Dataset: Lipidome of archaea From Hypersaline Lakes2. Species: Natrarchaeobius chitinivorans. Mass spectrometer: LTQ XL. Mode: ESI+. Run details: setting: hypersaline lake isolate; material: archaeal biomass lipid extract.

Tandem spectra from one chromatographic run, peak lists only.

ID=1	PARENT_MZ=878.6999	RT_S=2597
#MZ | abundance
373.334 | 43
374.422 | 32
527.502 | 23
528.552 | 25
598.489 | 20
723.613 | 22
724.625 | 100
725.779 | 21
804.784 | 96
860.707 | 31
//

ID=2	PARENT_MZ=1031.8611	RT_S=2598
#MZ | abundance
291.175 | 7
309.184 | 8
859.737 | 2
877.806 | 100
878.806 | 25
939.691 | 62
940.720 | 16
995.768 | 5
1013.728 | 89
1014.794 | 24
//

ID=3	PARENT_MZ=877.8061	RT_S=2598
#MZ | abundance
211.074 | 23
357.436 | 34
373.342 | 86
427.408 | 29
527.454 | 49
579.502 | 26
597.537 | 26
723.597 | 100
803.724 | 71
859.845 | 23
//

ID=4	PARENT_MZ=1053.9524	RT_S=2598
#MZ | abundance
331.115 | 20
825.893 | 16
899.911 | 100
900.917 | 58
901.918 | 9
961.844 | 42
962.861 | 19
1035.964 | 41
1036.904 | 20
1051.400 | 16
//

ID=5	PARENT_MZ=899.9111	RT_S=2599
#MZ | abundance
457.482 | 4
527.493 | 10
528.472 | 4
745.859 | 100
746.838 | 44
748.020 | 6
808.055 | 2
825.777 | 3
881.992 | 15
882.975 | 6
//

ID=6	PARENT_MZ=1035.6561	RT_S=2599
#MZ | abundance
291.148 | 7
309.162 | 7
878.732 | 100
879.786 | 38
880.858 | 8
940.657 | 58
941.774 | 25
1014.760 | 84
1015.795 | 38
1016.859 | 9
//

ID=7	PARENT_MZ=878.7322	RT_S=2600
#MZ | abundance
211.126 | 36
357.339 | 36
373.382 | 57
374.419 | 42
527.459 | 47
723.702 | 29
724.574 | 89
804.672 | 100
805.726 | 34
860.705 | 36
//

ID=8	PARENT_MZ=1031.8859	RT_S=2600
#MZ | abundance
291.069 | 7
309.061 | 7
723.836 | 2
877.809 | 100
878.796 | 21
939.726 | 62
940.870 | 13
995.642 | 4
1013.718 | 83
1014.850 | 21
//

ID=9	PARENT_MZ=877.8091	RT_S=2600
#MZ | abundance
211.080 | 39
339.412 | 21
373.415 | 84
505.529 | 20
527.423 | 52
579.486 | 31
723.622 | 95
724.663 | 28
803.653 | 100
859.780 | 39
//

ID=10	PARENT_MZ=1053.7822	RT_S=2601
#MZ | abundance
331.044 | 17
825.906 | 17
826.905 | 7
899.950 | 100
900.940 | 46
961.816 | 39
962.884 | 18
1035.837 | 34
1036.871 | 17
1050.994 | 19
//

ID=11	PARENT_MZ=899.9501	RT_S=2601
#MZ | abundance
457.390 | 5
527.566 | 10
528.617 | 2
745.876 | 100
746.840 | 51
747.953 | 3
825.843 | 4
826.888 | 4
881.952 | 16
883.011 | 7
//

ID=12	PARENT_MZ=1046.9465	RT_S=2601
#MZ | abundance
383.282 | 18
384.219 | 16
553.394 | 30
958.472 | 27
966.515 | 100
967.448 | 30
1001.937 | 59
1002.824 | 36
1027.238 | 19
1040.268 | 20
//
